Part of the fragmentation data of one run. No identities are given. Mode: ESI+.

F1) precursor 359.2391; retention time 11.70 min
strong (>30%): 299.0549 327.2504 341.2992
medium (5-30%): 167.1349 185.0801 209.0950 247.2076 285.1440 287.2987 303.2424 313.2945 315.2216 323.2480 328.7799 331.3268 340.3820
weak (<5%): 243.2751 248.1517 269.2228 297.2959 343.2164 345.2819

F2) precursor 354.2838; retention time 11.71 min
strong (>30%): 103.1132 175.1074
medium (5-30%): 337.3026
weak (<5%): 336.4176

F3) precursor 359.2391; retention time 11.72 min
strong (>30%): 299.0683 327.2283 341.3015
medium (5-30%): 185.1098 269.2855 285.0204 303.2327 313.2597 315.2883 331.1593 340.4232
weak (<5%): 215.2046 247.2269 259.1108 271.1812 287.1928 297.2367 301.2196 312.1628 329.0154 342.3145 344.2811

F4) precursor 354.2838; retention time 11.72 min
strong (>30%): 103.1247 175.1814
medium (5-30%): 337.3600

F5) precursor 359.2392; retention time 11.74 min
strong (>30%): 299.0766 327.3389
medium (5-30%): 185.1258 285.2365 299.9487 313.3171 315.2867
weak (<5%): 167.1298 229.2660 237.0901 249.2275 263.3101 269.2822 297.2954 311.3031 314.3902 316.3095 317.1564 322.1508 323.3620 329.2223 331.2870

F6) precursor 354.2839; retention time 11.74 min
strong (>30%): 103.1001 175.1085
medium (5-30%): 337.3132

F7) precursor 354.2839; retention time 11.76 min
strong (>30%): 103.1126 175.0885
medium (5-30%): 337.3418

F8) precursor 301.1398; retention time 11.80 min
strong (>30%): 245.1187 283.3085
medium (5-30%): 171.0752 173.1669 217.1971 255.2615 257.1660 259.3034 265.2000 269.1519 273.2901
weak (<5%): 161.0646 187.1330 189.1594 201.1605 227.2751 241.2998 243.2348 258.0812 271.1340 272.1699 282.2337

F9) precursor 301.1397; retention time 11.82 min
strong (>30%): 245.1017 283.2923
medium (5-30%): 171.0995 255.2782 256.2015 257.2064 258.2425 269.2120 282.3341
weak (<5%): 161.1586 175.2089 189.2304 213.1589 227.1572 242.1340 243.1700 259.2664 271.2954 272.2787 273.0905 285.2656 287.0735

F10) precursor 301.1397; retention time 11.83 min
strong (>30%): 245.1415 283.2728
medium (5-30%): 161.0205 171.0558 217.1012 227.2153 255.2534 256.2840 257.2235 269.1638 271.0308 273.2034
weak (<5%): 165.1359 173.1726 187.1622 189.1145 199.0291 200.9497 241.2706 258.2755 284.2303 285.2305

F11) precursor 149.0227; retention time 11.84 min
strong (>30%): 116.9825 121.1401
medium (5-30%): 85.0553 93.1229 107.1370 118.9293 131.1344
weak (<5%): 105.1358 122.1351 133.1196 135.1532

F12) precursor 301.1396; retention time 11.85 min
strong (>30%): 245.0733 283.2613
medium (5-30%): 170.9686 241.1058 255.2319 256.2231 257.2667 269.1606 271.2151 272.2339 273.3271
weak (<5%): 173.1256 185.0879 201.0719 217.1807 227.2545 243.2049 258.2291 259.2515 268.3145 270.1717 285.1712

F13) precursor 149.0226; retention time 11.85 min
strong (>30%): 117.0323 119.0371 121.0609
medium (5-30%): 85.0661 93.0582 107.1176 131.1677 135.0530
weak (<5%): 81.1144 106.1013 115.0619 129.0634 134.1171 144.9471

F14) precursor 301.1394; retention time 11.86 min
strong (>30%): 245.1153 283.3039
medium (5-30%): 171.1088 255.2375 256.2087 257.0982 269.1002 271.0594 273.2141
weak (<5%): 149.1899 161.1771 173.2002 185.1216 187.1613 189.1406 227.2650 243.2195 254.0713 258.1753 259.2328 270.0132 272.2299

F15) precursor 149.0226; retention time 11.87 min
strong (>30%): 116.9968 119.0065 121.0422
medium (5-30%): 107.1424 131.0692
weak (<5%): 81.1093 85.0091 118.0373 135.0499

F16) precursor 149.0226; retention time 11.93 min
strong (>30%): 116.9965 121.0536
medium (5-30%): 107.0745 118.9909 131.0446
weak (<5%): 105.1161 122.0765 128.9741 133.1621 145.0090

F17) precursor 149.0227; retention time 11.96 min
strong (>30%): 117.0115 119.0728 121.1462
medium (5-30%): 107.1460 122.1053 129.0779 131.0854
weak (<5%): 84.9635 105.1278 114.9814 134.0757 145.0296

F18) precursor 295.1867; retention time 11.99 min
strong (>30%): 183.0465 232.8556 277.2547
medium (5-30%): 222.9649 237.0354 239.1830 249.2469 259.1886 263.2864 264.1798 265.0912 267.2226 276.2812 280.2887
weak (<5%): 171.0275 207.2436 211.1179 219.1076 250.2026 251.1284 252.2108 278.2424

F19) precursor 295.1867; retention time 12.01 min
strong (>30%): 183.0738 232.9017 277.2810
medium (5-30%): 223.1159 225.2309 235.2401 251.0925 252.1946 259.3047 265.1195 267.1126
weak (<5%): 207.1791 211.2020 219.0573 221.2701 233.8503 237.2008 238.2741 253.1657 278.1499 280.2327 281.2161

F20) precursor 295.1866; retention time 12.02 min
strong (>30%): 183.0621 232.8780 277.2945
medium (5-30%): 179.0542 251.1455 263.2786 264.2411 265.1656
weak (<5%): 151.1736 165.1632 171.1127 185.1316 193.1685 211.1044 222.9519 234.0331 237.2388 245.2940 252.2000 267.1998 278.2453 281.0308

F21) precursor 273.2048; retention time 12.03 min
strong (>30%): 143.0915 161.0846
medium (5-30%): 129.0617 241.1522
weak (<5%): 111.0614 228.1201 255.1919

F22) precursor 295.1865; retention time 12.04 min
strong (>30%): 183.0644 233.0197
medium (5-30%): 251.1340 259.3124 263.2623 265.2191
weak (<5%): 161.1830 165.0587 234.1137 235.2230 239.0862 250.1931 268.3019 279.2509 293.3281

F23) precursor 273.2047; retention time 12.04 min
strong (>30%): 143.0771 161.0425
medium (5-30%): 241.1548
weak (<5%): 129.1545 229.1289 230.1815 255.2482

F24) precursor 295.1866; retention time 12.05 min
strong (>30%): 183.0567 232.9303 277.1843
medium (5-30%): 263.3118 265.0799
weak (<5%): 169.1378 197.0696 217.2114 223.0437 235.2151 237.0650 251.2939 252.2125 259.3131 264.2785 266.1920 267.2228 281.0211

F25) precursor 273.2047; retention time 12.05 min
strong (>30%): 143.0790 161.0439
medium (5-30%): 129.0104 241.1455
weak (<5%): 111.1356 255.2353

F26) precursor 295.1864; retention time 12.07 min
strong (>30%): 183.0785 232.9347
medium (5-30%): 233.9972 239.2325
weak (<5%): 109.1187 199.1837 250.7922 264.2935 265.0218 280.2736

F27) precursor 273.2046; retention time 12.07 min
strong (>30%): 143.0524 161.0837
medium (5-30%): 129.0493 241.2113
weak (<5%): 111.0987 255.2666

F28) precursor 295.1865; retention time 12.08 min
strong (>30%): 183.1147 232.9235
medium (5-30%): 251.1407 263.2048 265.1902
weak (<5%): 165.2118 223.1700 235.2278 237.1694 267.1311 278.2798

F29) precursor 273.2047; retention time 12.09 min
strong (>30%): 143.0439 161.0521
medium (5-30%): 129.1372 241.1633
weak (<5%): 111.1064 255.2769

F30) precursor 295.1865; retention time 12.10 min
strong (>30%): 183.0343 232.8820 277.2903
medium (5-30%): 237.1549 238.2667 249.1489 250.9999 263.0616 265.2323 267.3077
weak (<5%): 163.2052 211.2138 221.2087 223.2284 233.9553 235.1446 239.1727 252.0399 254.2633 280.3242 286.7316

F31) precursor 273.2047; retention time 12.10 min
strong (>30%): 143.0392 161.0361
medium (5-30%): 129.1159 241.1509
weak (<5%): 111.0930 228.1898 229.2015 255.2903

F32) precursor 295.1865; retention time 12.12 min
strong (>30%): 183.0961 232.9676
medium (5-30%): 263.2939 264.2395 265.1790 277.2780
weak (<5%): 203.1541 233.9796 239.3035 249.2620 250.2693 251.2092 253.3122 262.2665

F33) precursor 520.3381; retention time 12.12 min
strong (>30%): 502.4312 503.0978
weak (<5%): 185.1362

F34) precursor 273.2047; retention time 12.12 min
strong (>30%): 143.0569 161.0514
medium (5-30%): 129.0661 241.2254
weak (<5%): 111.0850 229.1241 243.2148 245.1694 255.2191

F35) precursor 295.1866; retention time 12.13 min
strong (>30%): 183.0580 232.8703
medium (5-30%): 223.0334 235.2133 251.1956 263.1978 265.1071 267.3195 277.2891
weak (<5%): 135.1610 207.0750 211.2457 224.0681 225.2119 233.9368 238.2838 241.1096 259.0650 264.0391 279.2518

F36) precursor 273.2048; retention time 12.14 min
strong (>30%): 143.0640 161.0837
medium (5-30%): 129.0949 241.1988
weak (<5%): 111.0575 230.1197 245.2312 255.2660

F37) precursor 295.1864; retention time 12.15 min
strong (>30%): 183.0453 232.8531
medium (5-30%): 233.9107 263.2578 265.1649 266.2340 267.1834 277.3299
weak (<5%): 193.1566 223.1615 249.2658 250.2966 259.1541 262.3210 264.1804

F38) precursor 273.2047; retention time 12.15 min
strong (>30%): 143.0743 161.0727
medium (5-30%): 129.0486 241.2015
weak (<5%): 229.2325 245.1176 255.2370

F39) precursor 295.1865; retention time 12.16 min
strong (>30%): 183.0397 232.8933
medium (5-30%): 251.1907 263.2526 265.1052 277.3042
weak (<5%): 171.1230 175.2092 202.9333 217.1488 218.9878 223.1906 233.9062 249.2867 252.2125 262.2570 267.3026

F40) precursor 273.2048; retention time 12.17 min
strong (>30%): 143.0678 161.0949
medium (5-30%): 129.0554 241.1917
weak (<5%): 111.0880 215.2337 217.2452 227.2299 228.2310 229.2484 230.1580 243.2151 245.1312 255.2549

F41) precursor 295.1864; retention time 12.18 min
strong (>30%): 183.0617 232.8993 277.2122
medium (5-30%): 223.1045 250.9508 263.2559 265.1177
weak (<5%): 163.1020 169.1975 193.2298 211.1526 221.2196 233.8308 235.1404 238.9576 245.2756 249.2735 252.1294 259.1088 264.1819 267.2624 278.3120

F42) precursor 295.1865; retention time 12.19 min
strong (>30%): 183.0260 232.8911
medium (5-30%): 250.8545 252.2345 263.2792 264.2673 265.0404 267.2170 277.2933
weak (<5%): 193.0577 217.2630 233.9315 238.2317 239.1887 240.0848 253.2658 262.2297 265.8685 279.1949 280.3136 286.7118

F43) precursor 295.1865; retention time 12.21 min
strong (>30%): 183.0457 232.9297
medium (5-30%): 238.1807 263.2922 264.1798 265.1353 280.2797
weak (<5%): 159.1978 199.1216 203.1201 218.9255 223.1912 225.1825 233.8919 235.1737 237.2120 259.1643 266.2005 267.1806 278.3239 281.1937 283.0362

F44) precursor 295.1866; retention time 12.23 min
strong (>30%): 183.0281 232.8903
medium (5-30%): 233.8721 245.3113 252.2236 263.0445 264.1894 265.1758 266.2949 267.2446 277.2367
weak (<5%): 141.0528 189.1447 218.9081 223.0182 238.2544 239.0178 253.1163 254.2315 276.2307 279.2586 281.3112

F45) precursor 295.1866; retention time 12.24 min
strong (>30%): 183.0408 232.8818
medium (5-30%): 233.8511 237.2683 239.1941 251.1428 263.1231 265.1434 267.2765 277.2790 280.2614
weak (<5%): 169.1592 200.2560 219.0382 235.1255 238.1426 250.2795 253.3085 254.2851 259.3230 266.1447 281.3488

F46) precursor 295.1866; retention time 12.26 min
strong (>30%): 183.1020 232.8729
medium (5-30%): 233.9957 250.8687 252.2115 263.2792 264.3080 265.2312 277.2565
weak (<5%): 238.2554 239.1761 253.2814 254.1843 259.1062 266.1923 267.1654 278.2425

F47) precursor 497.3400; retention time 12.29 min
strong (>30%): 478.7287 479.5563
weak (<5%): 185.1935

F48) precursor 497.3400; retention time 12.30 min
strong (>30%): 478.6832 479.4198
weak (<5%): 185.1049

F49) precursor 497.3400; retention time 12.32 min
strong (>30%): 478.6662 479.4016
weak (<5%): 185.1208 480.0039

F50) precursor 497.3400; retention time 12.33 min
strong (>30%): 478.6546
medium (5-30%): 479.3808
weak (<5%): 185.0806

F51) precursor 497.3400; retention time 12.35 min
strong (>30%): 479.3668
medium (5-30%): 185.0827

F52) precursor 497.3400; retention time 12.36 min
strong (>30%): 478.6844 479.4385
weak (<5%): 185.1095

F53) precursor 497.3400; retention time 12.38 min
strong (>30%): 479.3741
medium (5-30%): 185.0967 480.0107
weak (<5%): 258.2545

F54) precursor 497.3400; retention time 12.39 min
strong (>30%): 478.6666 479.5829
weak (<5%): 185.1452

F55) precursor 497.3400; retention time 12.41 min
strong (>30%): 478.6840 479.5549
weak (<5%): 185.1952 480.3301

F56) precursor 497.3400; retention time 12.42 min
strong (>30%): 478.6759 479.5786
weak (<5%): 185.1304

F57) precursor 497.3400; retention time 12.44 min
strong (>30%): 478.6633
weak (<5%): 185.1121

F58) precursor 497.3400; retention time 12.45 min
strong (>30%): 478.6735 479.5269
weak (<5%): 185.1055

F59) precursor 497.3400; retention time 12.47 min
strong (>30%): 478.6712 479.5194
weak (<5%): 185.1265

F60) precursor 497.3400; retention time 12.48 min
strong (>30%): 478.6894 479.5353
weak (<5%): 185.1543

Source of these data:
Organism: Homo sapiens
Mass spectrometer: LTQ Orbitrap Velos (Thermo Scientific)
Preparation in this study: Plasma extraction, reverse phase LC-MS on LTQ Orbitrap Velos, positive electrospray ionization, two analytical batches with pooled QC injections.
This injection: material: maternal plasma
Study: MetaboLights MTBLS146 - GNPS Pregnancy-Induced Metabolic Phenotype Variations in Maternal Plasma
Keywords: Homo sapiens
